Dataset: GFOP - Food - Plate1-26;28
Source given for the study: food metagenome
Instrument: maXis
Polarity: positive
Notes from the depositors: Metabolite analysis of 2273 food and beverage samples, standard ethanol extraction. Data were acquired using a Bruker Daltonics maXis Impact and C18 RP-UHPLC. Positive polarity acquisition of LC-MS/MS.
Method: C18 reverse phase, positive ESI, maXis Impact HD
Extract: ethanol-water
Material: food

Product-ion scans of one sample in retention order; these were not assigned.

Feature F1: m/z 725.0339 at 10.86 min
89.060 785
117.092 459
124.082 399
133.086 999
144.077 561
177.110 575
272.198 549
289.162 527
301.227 544
333.187 879
334.191 742
375.200 429
377.216 763
419.230 394
421.238 394
621.419 399
679.459 613
721.815 459

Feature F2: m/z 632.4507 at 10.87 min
89.062 46
117.093 44
124.081 70
133.086 36
200.239 48
289.161 127
333.191 126
377.213 47
563.380 43
621.425 90
632.449 999

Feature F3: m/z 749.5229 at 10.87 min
133.086 107
175.136 58
289.161 62
307.263 107
308.219 42
333.189 81
375.196 54
377.218 53
419.230 53
749.523 999

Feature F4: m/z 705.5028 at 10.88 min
117.090 29
124.081 28
133.085 39
134.087 20
144.078 22
146.095 21
177.116 51
203.054 64
221.142 19
279.203 31
289.160 34
333.189 83
334.198 19
377.209 32
389.215 32
649.106 20
679.453 21
705.496 999

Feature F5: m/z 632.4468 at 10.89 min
124.077 40
133.088 120
177.113 73
289.163 88
333.189 39
377.212 40
421.240 39
632.450 999

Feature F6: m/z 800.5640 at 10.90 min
89.060 30
124.080 45
133.087 105
177.113 58
233.172 31
289.162 83
301.219 34
307.265 76
316.227 41
333.190 103
345.246 27
375.196 38
377.220 57
419.223 29
463.256 25
521.296 38
795.545 42
800.556 999

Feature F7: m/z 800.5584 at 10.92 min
117.093 37
133.086 73
155.101 26
177.110 49
279.209 45
289.163 52
307.265 63
309.271 23
316.224 38
333.189 123
345.244 26
375.195 42
377.217 62
521.292 29
737.504 28
795.554 36
798.564 25
800.557 999

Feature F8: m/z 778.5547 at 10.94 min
124.079 71
133.085 125
177.111 73
221.138 30
289.163 70
294.212 57
307.264 71
323.730 35
333.190 67
375.201 34
377.212 78
419.229 61
421.248 30
477.270 59
521.290 38
737.502 34
775.513 41
778.543 999

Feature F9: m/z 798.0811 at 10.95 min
89.058 343
117.090 448
133.086 649
157.121 203
177.113 999
272.203 222
289.161 609
301.217 354
307.263 452
333.187 800
345.244 214
345.753 258
375.198 205
377.215 377
419.221 320
737.510 239
795.549 465
796.560 203

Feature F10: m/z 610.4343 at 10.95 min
117.091 63
177.109 55
308.296 64
310.308 57
333.193 75
421.238 55
563.384 71
607.411 61
610.436 999

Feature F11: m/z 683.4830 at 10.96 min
89.060 35
102.069 21
124.081 28
133.086 53
155.098 18
177.111 45
221.136 31
233.174 27
257.190 18
286.716 22
289.162 55
333.191 58
399.267 18
457.318 16
621.435 23
679.463 42
680.463 32
683.482 999

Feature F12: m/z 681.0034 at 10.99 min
85.102 433
89.058 877
133.088 916
144.077 303
166.092 375
175.128 325
199.127 317
221.140 325
257.192 552
286.212 408
289.163 999
301.276 299
333.191 804
334.195 390
377.214 361
389.214 429
621.426 541
679.458 819

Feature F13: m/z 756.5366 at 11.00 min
89.061 40
117.089 33
124.079 39
133.084 32
177.113 55
272.195 31
279.206 37
289.162 25
301.217 49
301.716 29
333.190 64
375.206 54
377.216 44
419.227 23
433.246 35
737.503 34
738.503 34
756.529 999

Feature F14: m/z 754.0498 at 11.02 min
89.061 353
133.085 622
166.091 263
169.197 283
177.112 250
221.140 310
279.201 261
289.162 367
301.217 420
301.277 197
301.722 222
333.189 999
377.217 517
433.232 250
477.275 340
737.494 300
751.498 215
751.840 185

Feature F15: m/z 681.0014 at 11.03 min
133.088 459
177.109 445
183.212 298
257.190 326
286.209 277
289.162 459
333.188 999
375.193 319
377.208 309
621.418 266
679.459 403

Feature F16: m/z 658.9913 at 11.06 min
89.062 382
117.094 341
133.084 596
264.198 358
289.161 794
331.174 374
333.188 999
377.215 407
495.260 386
657.412 411

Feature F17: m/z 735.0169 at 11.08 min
89.060 36
117.093 22
133.085 71
177.111 29
279.206 57
289.162 53
333.187 96
377.216 40
389.213 32
433.243 34
599.489 31
679.457 26
731.481 47
731.820 110
732.149 38
732.489 29
733.511 34
735.015 999

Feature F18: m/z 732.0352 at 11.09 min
89.059 286
111.119 224
117.091 193
124.084 191
133.084 637
161.117 317
177.113 528
221.136 244
250.180 200
279.204 535
279.704 389
289.161 781
308.225 300
333.186 999
375.197 315
377.212 524
389.220 231
679.459 342

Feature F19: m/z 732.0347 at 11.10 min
117.093 267
124.082 156
133.085 390
177.112 355
183.212 250
221.138 165
250.186 188
279.203 340
279.704 182
289.162 663
308.229 259
333.189 999
334.194 214
375.198 329
377.213 579
378.212 214
433.240 353
615.441 255

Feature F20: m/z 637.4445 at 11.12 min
89.053 371
117.089 585
133.088 380
177.113 504
203.055 604
221.136 409
289.163 409
333.185 999
345.188 457

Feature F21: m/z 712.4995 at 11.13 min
69.070 18
124.076 27
133.086 71
169.194 28
177.113 47
221.137 26
257.189 49
258.196 20
289.161 57
333.187 53
377.213 27
654.770 19
712.500 999

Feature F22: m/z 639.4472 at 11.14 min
89.060 36
133.086 42
177.109 43
221.137 30
289.161 48
290.167 30
333.184 49
377.211 52
563.371 29
621.408 25
639.452 999

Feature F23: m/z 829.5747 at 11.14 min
89.059 26
177.114 25
184.072 29
279.201 36
286.209 22
289.160 53
301.216 37
307.263 71
316.221 29
323.231 24
333.187 69
345.240 23
377.213 73
419.225 39
421.235 30
827.093 29
827.596 28
829.572 999

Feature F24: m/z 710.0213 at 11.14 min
89.059 233
117.089 336
133.085 425
177.115 519
203.052 252
221.136 439
228.165 233
257.192 533
286.215 427
289.157 999
333.190 638
377.193 286
377.216 527
389.218 264
399.271 386
706.807 613
707.140 380
707.485 477

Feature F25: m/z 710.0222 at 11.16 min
117.090 324
133.086 390
177.113 357
188.105 238
221.139 349
257.188 628
286.211 349
289.157 963
333.187 999
345.185 432
377.216 595
378.212 255
389.212 257
621.410 304
679.462 299
706.799 362
707.141 332
707.475 329

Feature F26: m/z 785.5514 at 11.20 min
89.059 16
117.091 17
133.086 68
177.111 56
272.196 40
289.162 54
301.218 37
301.272 16
301.721 21
333.184 48
375.194 22
377.212 54
419.225 21
421.238 16
433.235 23
679.453 15
737.505 14
785.545 999

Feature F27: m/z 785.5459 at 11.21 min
89.059 29
133.085 22
169.193 19
177.114 22
250.186 16
272.196 50
289.161 44
301.215 60
301.268 22
307.259 40
333.184 81
375.196 30
377.215 67
419.222 28
433.237 22
477.261 21
783.063 20
785.545 999

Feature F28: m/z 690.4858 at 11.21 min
89.057 31
117.089 29
133.085 75
177.111 26
190.904 25
235.181 20
289.160 34
333.186 28
345.189 37
679.460 34
687.456 313
687.791 325
688.124 290
688.328 22
688.462 112
688.794 32
690.484 999

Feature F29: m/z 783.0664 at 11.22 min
133.085 559
177.114 280
183.208 275
272.194 460
289.157 657
301.217 652
307.263 442
333.188 999
375.201 260
377.209 743
419.222 470
433.237 449
477.272 308
737.493 295
780.179 565
780.515 286
780.855 368
783.060 301

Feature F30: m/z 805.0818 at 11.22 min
117.093 306
133.085 424
177.110 364
279.201 301
289.158 672
307.264 289
308.225 291
323.728 284
333.184 999
334.192 276
352.248 366
375.196 604
377.214 868
621.420 238
637.474 230
737.496 352
738.505 238
795.546 291

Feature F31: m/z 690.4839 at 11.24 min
85.101 24
89.058 24
117.090 34
133.084 26
177.110 17
190.898 14
235.176 21
264.195 19
289.157 43
333.182 19
679.435 13
687.455 185
687.793 235
688.125 128
688.459 57
688.796 50
690.485 999

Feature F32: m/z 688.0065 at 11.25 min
117.089 999
133.083 717
144.074 439
177.109 556
183.213 576
221.135 596
264.199 552
289.160 608
293.216 350
333.184 898
371.245 314
377.212 387
399.268 391
679.470 407
680.468 387
685.364 306
685.435 379

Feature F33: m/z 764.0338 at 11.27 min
89.060 34
117.090 23
133.083 29
177.111 36
221.138 31
250.175 26
279.202 65
289.143 21
289.159 28
307.257 27
308.224 24
333.185 107
334.193 29
375.202 25
377.213 36
389.224 21
737.497 24
764.032 999

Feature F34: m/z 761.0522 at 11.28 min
89.061 184
111.115 200
117.089 213
133.083 547
144.077 202
177.111 263
183.211 177
250.180 296
279.202 483
289.161 610
307.263 220
308.227 275
331.167 179
333.185 999
377.216 404
389.211 208
399.273 175
433.236 167

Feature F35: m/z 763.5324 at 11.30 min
89.058 18
117.091 19
133.083 32
177.109 26
221.136 18
279.203 42
279.702 15
289.158 44
333.186 77
377.212 43
389.206 27
433.236 19
477.262 16
707.143 17
737.493 22
760.492 19
761.576 29
763.530 999

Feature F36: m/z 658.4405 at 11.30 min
133.088 37
166.089 31
169.197 41
177.108 32
289.158 61
333.187 81
334.187 32
375.195 29
377.210 115
421.257 31
429.276 30
505.334 32
658.438 999

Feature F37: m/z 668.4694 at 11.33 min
133.085 39
165.085 24
177.110 32
289.160 26
333.188 26
377.216 27
413.284 27
438.281 20
563.374 25
621.414 26
668.470 999

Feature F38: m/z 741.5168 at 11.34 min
117.087 26
133.084 26
177.109 37
183.203 17
286.205 28
289.160 25
307.267 21
333.186 54
345.184 17
375.199 17
377.207 17
599.500 64
600.503 49
721.818 19
737.495 29
738.499 26
741.515 999

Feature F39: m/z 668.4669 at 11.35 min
85.099 16
89.058 26
117.088 17
177.111 27
333.183 20
377.211 36
648.445 17
668.469 999

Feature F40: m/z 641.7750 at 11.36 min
133.084 666
169.193 337
233.168 359
289.155 623
333.185 999
377.208 888
389.242 341
390.249 337
409.256 393
438.282 410
447.293 389
496.322 529
505.342 367
525.342 448
621.416 747
639.408 517
639.451 517
639.952 393

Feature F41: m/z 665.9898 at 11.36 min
133.084 436
183.210 485
242.186 318
289.159 514
333.183 339
377.211 383
662.775 999
663.103 612
663.469 485

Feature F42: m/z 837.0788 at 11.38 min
89.059 23
133.085 52
177.109 41
279.204 25
289.158 49
294.205 35
301.216 46
307.258 108
308.262 39
323.226 42
333.188 81
375.196 30
377.210 76
419.221 23
477.258 30
834.255 26
834.595 64
837.075 999

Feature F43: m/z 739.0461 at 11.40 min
117.090 213
133.084 189
177.109 190
183.211 154
257.187 193
286.211 273
289.162 409
307.261 184
333.186 536
377.212 279
389.214 226
599.498 384
600.505 272
736.157 507
736.490 999
736.829 554
737.161 320
737.497 334

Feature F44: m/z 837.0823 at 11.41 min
117.090 21
133.086 29
279.203 33
289.162 32
307.261 98
308.260 30
323.232 56
333.187 81
352.246 28
352.752 21
375.200 38
377.213 63
419.223 33
421.243 34
521.287 22
795.543 25
834.596 59
837.082 999

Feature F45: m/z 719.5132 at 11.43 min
117.091 23
133.089 36
144.080 16
177.115 18
235.179 39
264.206 37
271.265 22
289.163 37
333.190 45
334.193 22
375.204 18
377.217 44
679.468 18
717.568 18
719.512 999

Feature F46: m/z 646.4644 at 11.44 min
333.195 41
505.330 29
622.433 28
643.330 32
643.438 630
643.774 626
644.102 329
644.441 217
644.778 53
646.465 999

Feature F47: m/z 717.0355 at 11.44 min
85.102 326
133.088 999
177.110 648
221.138 555
235.184 487
264.201 817
289.167 622
301.276 466
315.293 428
333.192 919
377.219 432
505.338 385
527.404 339
677.444 343
692.471 411
715.449 330

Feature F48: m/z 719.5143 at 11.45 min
117.089 20
169.197 19
177.111 22
221.140 12
235.179 19
264.196 16
289.166 38
307.269 13
333.188 27
377.217 21
389.224 11
679.466 15
680.471 12
717.482 18
719.514 999

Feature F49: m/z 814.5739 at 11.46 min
89.061 21
177.115 17
239.141 17
272.190 22
289.163 53
301.219 62
307.263 37
330.238 20
330.747 16
333.187 62
375.200 27
377.217 79
419.223 34
421.245 18
477.270 18
795.551 19
796.548 16
814.573 999

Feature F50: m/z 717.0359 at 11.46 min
89.061 253
117.091 409
118.096 298
133.086 753
177.110 454
221.139 318
235.183 457
264.199 380
289.165 999
301.275 334
307.267 285
329.307 302
333.165 253
333.195 594
345.192 289
447.295 266
679.478 256

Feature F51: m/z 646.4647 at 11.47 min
117.090 35
643.435 362
643.774 343
644.107 330
644.439 91
644.765 73
646.466 999

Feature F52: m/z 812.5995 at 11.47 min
89.063 375
117.090 425
133.087 315
177.115 310
263.237 347
272.198 307
286.213 466
289.162 999
301.223 634
301.722 418
307.262 375
330.242 566
333.190 951
375.201 438
377.216 886
421.241 320
737.518 382
795.531 287

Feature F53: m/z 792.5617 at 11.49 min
89.064 17
117.089 27
133.086 19
177.114 26
221.139 21
250.188 16
279.207 56
289.161 50
307.267 41
308.235 26
331.169 16
333.187 48
334.192 18
377.219 48
389.212 24
789.519 24
790.570 22
792.560 999

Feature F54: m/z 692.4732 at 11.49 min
133.085 52
166.090 35
177.114 47
289.165 107
333.191 61
377.217 80
409.281 34
496.332 39
690.501 67
692.472 999

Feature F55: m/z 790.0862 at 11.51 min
89.060 226
117.091 159
133.086 440
177.109 188
183.209 226
221.134 218
279.209 408
289.164 436
307.265 389
308.226 440
308.721 191
333.188 999
375.205 161
377.213 539
433.243 310
737.510 212
786.552 170

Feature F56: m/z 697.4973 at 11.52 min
89.059 23
165.094 27
221.141 23
289.164 22
697.499 999

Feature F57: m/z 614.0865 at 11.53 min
289.168 65
333.192 68
377.218 49
614.087 999

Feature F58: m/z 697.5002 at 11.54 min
89.061 29
133.087 16
177.116 19
257.250 26
289.163 22
345.189 18
677.467 23
679.464 20
697.498 999

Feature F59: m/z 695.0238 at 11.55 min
89.062 52
133.086 48
177.112 104
183.214 67
242.191 48
377.209 52
691.506 48
692.141 788
692.471 999
692.805 797
693.140 306
693.476 129

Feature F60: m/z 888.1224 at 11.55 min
117.090 28
133.086 34
245.226 34
257.191 27
263.239 38
289.158 50
301.219 34
307.265 265
308.224 27
308.268 74
316.224 48
333.184 84
377.221 72
884.867 31
885.131 58
885.355 59
885.637 45
888.123 999
